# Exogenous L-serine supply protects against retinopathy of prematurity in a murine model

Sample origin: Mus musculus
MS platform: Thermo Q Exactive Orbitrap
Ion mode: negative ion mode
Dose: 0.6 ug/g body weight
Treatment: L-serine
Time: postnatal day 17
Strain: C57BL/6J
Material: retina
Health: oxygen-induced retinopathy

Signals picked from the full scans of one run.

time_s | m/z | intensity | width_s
630 | 132.0288 | 1.6e5 | 7
630 | 175.0367 | 1.2e5 | 9
632 | 173.9984 | 2.7e5 | 6
632 | 196.0213 | 1.8e5 | 11
638 | 314.0175 | 2.0e5 | 8
640 | 182.0114 | 1.1e5 | 5
641 | 606.0732 | 2.1e6 | 13
641 | 302.5322 | 2.4e5 | 14
641 | 182.9955 | 2.0e5 | 8
641 | 558.0631 | 1.8e5 | 13
643 | 107.0349 | 6.5e5 | 18
645 | 173.9978 | 1.7e5 | 9
647 | 114.0546 | 1.6e6 | 13
647 | 120.0684 | 1.6e5 | 12
649 | 147.0284 | 2.6e6 | 26
650 | 135.0284 | 1.7e6 | 9
650 | 124.0059 | 9.4e5 | 7
650 | 195.9907 | 5.6e5 | 7
650 | 152.0008 | 3.8e5 | 7
650 | 316.0331 | 3.4e5 | 17
650 | 207.0132 | 3.1e5 | 9
651 | 129.0178 | 9.0e5 | 24
651 | 298.0226 | 8.7e5 | 22
653 | 181.0703 | 3.4e5 | 11
654 | 191.0183 | 9.7e5 | 20
654 | 87.0074 | 5.9e5 | 19
654 | 209.0289 | 2.4e5 | 15
657 | 306.0754 | 1.0e6 | 20
660 | 662.1007 | 5.6e5 | 13
660 | 540.0526 | 4.4e5 | 13
663 | 117.0179 | 1.4e6 | 20
663 | 73.0282 | 1.3e5 | 14
664 | 323.0273 | 8.6e5 | 15
664 | 133.0127 | 1.4e5 | 15
664 | 148.0317 | 1.1e5 | 26
667 | 152.9848 | 2.2e5 | 8
667 | 207.0132 | 2.0e5 | 11
668 | 172.9564 | 1.8e5 | 8
669 | 116.9271 | 2.0e5 | 9
678 | 500.0532 | 2.3e5 | 19
